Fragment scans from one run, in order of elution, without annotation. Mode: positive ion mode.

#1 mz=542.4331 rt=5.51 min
strong (>30%): 114.066 507.335 542.432
medium (5-30%): 165.091 225.007 253.038 495.296 525.345
weak (<5%): 222.982 235.027 241.000 243.016 493.438 524.358 525.472

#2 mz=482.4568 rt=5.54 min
strong (>30%): 264.267 446.434 464.449 482.457
medium (5-30%): 89.061 282.289 283.175
weak (<5%): 465.435

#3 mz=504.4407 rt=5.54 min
strong (>30%): 504.439
weak (<5%): 162.943 165.092 469.353

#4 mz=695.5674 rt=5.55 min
strong (>30%): 636.495 695.568
medium (5-30%): 512.504
weak (<5%): 482.491 488.486 506.496 580.537

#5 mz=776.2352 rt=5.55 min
strong (>30%): 184.072 355.070 371.101 429.088 776.234
medium (5-30%): 185.076 223.064 266.997 281.052 297.083 299.061 341.019 359.027 445.121 503.108 519.141 593.457 717.445 741.196
weak (<5%): 146.981 149.044 186.078 285.007 389.111 415.040

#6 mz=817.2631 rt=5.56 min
strong (>30%): 184.073 219.172 220.181 758.436 800.518 817.263
medium (5-30%): 59.063 179.105 234.190 470.224 634.450 758.539 799.613

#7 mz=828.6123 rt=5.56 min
strong (>30%): 184.073 810.601 828.606
medium (5-30%): 645.476 769.471

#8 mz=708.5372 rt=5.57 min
strong (>30%): 708.536
medium (5-30%): 184.073 455.793 488.485 506.493 525.509 649.494 678.999
weak (<5%): 86.098 88.076 88.114 121.104 185.073 280.263 489.485 507.497 638.415 642.408 668.436 679.023 679.493 691.389 706.277

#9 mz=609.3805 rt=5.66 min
strong (>30%): 609.381
medium (5-30%): 59.062
weak (<5%): 133.087 225.010 327.090 549.247

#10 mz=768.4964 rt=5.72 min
strong (>30%): 768.496
medium (5-30%): 184.072 709.424
weak (<5%): 162.955 506.325 547.468 569.457 585.428 627.540 693.445 750.552 752.521 766.046

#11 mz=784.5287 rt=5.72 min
strong (>30%): 184.072 219.174
medium (5-30%): 185.074 601.476 725.465 752.516 766.543 767.544
weak (<5%): 186.077

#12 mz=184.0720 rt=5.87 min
strong (>30%): 124.999 184.073
medium (5-30%): 71.074 86.098 98.984
weak (<5%): 56.052 60.083 80.974 104.108 166.063

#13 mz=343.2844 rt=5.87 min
strong (>30%): 184.073 264.269 343.286
medium (5-30%): 86.096 124.999 256.264 265.271
weak (<5%): 185.076

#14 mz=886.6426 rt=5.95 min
strong (>30%): 886.641
medium (5-30%): 184.073 703.574
weak (<5%): 367.139 745.476 804.549

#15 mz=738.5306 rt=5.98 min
strong (>30%): 597.489
medium (5-30%): 184.073 313.275

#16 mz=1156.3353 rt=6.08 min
strong (>30%): 1156.336
medium (5-30%): 725.557 726.567 751.575 752.576 778.537 804.552 805.557
weak (<5%): 184.073 568.505 595.484 666.474 692.502 693.509 719.467 727.564 727.585 728.524 729.533 746.486 753.578 754.562 779.538 780.547 802.543 803.537 806.555 828.565

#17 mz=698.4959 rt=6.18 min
strong (>30%): 681.474 698.505
medium (5-30%): 119.086 264.269 547.399 557.490
weak (<5%): 413.313

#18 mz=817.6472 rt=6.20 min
strong (>30%): 184.073 806.569 817.642
medium (5-30%): 86.097 645.487 746.571 769.479 807.572
weak (<5%): 125.000 185.075 198.090 478.331 550.328 623.496 646.490 758.481 770.479

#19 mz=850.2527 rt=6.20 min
strong (>30%): 355.069 371.101 850.251
medium (5-30%): 184.073 281.051 297.082 341.018 429.089 445.120 503.104 519.143 815.213
weak (<5%): 207.031 221.085 223.062 299.062 359.027 415.038 577.125

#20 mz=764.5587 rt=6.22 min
strong (>30%): 623.505 764.555
medium (5-30%): 184.073 579.536

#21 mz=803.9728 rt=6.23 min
strong (>30%): 621.487 745.480
medium (5-30%): 184.073 599.507
weak (<5%): 146.982

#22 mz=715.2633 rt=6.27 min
strong (>30%): 184.073 574.495
medium (5-30%): 125.000

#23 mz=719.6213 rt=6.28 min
strong (>30%): 184.074 185.077
medium (5-30%): 186.078

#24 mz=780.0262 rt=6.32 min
strong (>30%): 597.487 721.480
medium (5-30%): 146.981 184.073 575.504
weak (<5%): 778.050

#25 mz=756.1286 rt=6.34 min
strong (>30%): 184.073
weak (<5%): 185.077

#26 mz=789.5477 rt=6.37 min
strong (>30%): 789.545
medium (5-30%): 184.074 478.329 502.331 526.328 575.503 649.520
weak (<5%): 86.098 185.076 186.076 313.272 343.192 478.263 479.339 502.290 526.264 527.329 533.308 580.532 599.503 600.503 601.370 604.536 605.493 606.517 637.923 649.419 661.424 661.924 664.266 688.273 730.485 757.562 761.438 772.505 772.540

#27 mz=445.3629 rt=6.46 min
strong (>30%): 403.358 445.367
medium (5-30%): 137.059 149.099 151.075 177.088 179.071 207.143 305.245 347.256 385.346 389.305 399.364 417.374 427.361
weak (<5%): 125.134 147.118 153.091 157.098 165.093 189.093 193.091 203.108 203.141 217.203 221.149 235.173 245.191 249.191 277.219 301.250 319.260 329.279 409.347 417.396 427.379

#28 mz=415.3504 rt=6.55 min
strong (>30%): 151.075 177.091 385.282
medium (5-30%): 159.079 162.947 191.106 205.121 219.141 376.274 385.782 387.319 394.283
weak (<5%): 180.960 187.109 367.194 376.776

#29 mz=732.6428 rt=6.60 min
strong (>30%): 184.073
medium (5-30%): 185.076 714.600
weak (<5%): 124.999

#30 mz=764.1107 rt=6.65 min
strong (>30%): 579.535 705.484
medium (5-30%): 146.981 184.073 559.509 581.491 623.504

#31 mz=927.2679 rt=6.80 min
strong (>30%): 927.269
medium (5-30%): 184.072 341.015 355.070 356.067 357.070 358.063 371.099 372.104 373.095 374.097 429.089 430.088 447.123 448.119 519.138 892.248
weak (<5%): 221.089 223.076 281.052 282.051 285.010 297.085 344.011 356.084 431.073 431.095 445.132 446.121 505.119 810.601 892.212

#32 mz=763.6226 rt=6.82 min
strong (>30%): 184.073 185.076 186.078
weak (<5%): 187.081 761.139

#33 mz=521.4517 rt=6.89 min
strong (>30%): 521.456
medium (5-30%): 252.264 264.268 265.272 503.498
weak (<5%): 57.072 67.052 71.086 81.071 95.087 109.101 123.115 149.046 183.171 184.075 236.240 239.239 253.277 256.263 281.048 282.271 282.284 283.048

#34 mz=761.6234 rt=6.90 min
strong (>30%): 184.074
medium (5-30%): 185.077
weak (<5%): 125.000 759.137

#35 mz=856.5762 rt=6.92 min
strong (>30%): 856.585
medium (5-30%): 184.074 673.520 797.515
weak (<5%): 146.984 185.077 673.555 769.597 811.599 839.478 853.848

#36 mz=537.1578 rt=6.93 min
strong (>30%): 281.049 282.053 416.040 504.112 520.145 537.164
medium (5-30%): 147.064 299.061 300.066 341.012 342.018 360.028 415.053
weak (<5%): 148.067 299.077

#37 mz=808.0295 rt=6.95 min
strong (>30%): 625.516 749.510
medium (5-30%): 146.982 184.073 603.535 805.983
weak (<5%): 787.609

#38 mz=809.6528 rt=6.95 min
strong (>30%): 184.073 809.648
medium (5-30%): 626.519 750.512

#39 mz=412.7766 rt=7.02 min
strong (>30%): 319.194 412.777
medium (5-30%): 320.198 323.224 337.205
weak (<5%): 163.015

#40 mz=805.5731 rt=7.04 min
strong (>30%): 805.577
medium (5-30%): 502.329 506.361 663.439
weak (<5%): 184.073 185.075 443.259 447.289 502.263 503.338 504.312 504.347 506.293 507.364 521.300 603.535 604.538 622.490 663.943 664.272 664.447 664.571 665.461 668.306 746.484 746.528 765.474 803.506

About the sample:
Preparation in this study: Serum lipid extraction.
Run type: pooled QC
Method: LC-QTOF positive mode
Data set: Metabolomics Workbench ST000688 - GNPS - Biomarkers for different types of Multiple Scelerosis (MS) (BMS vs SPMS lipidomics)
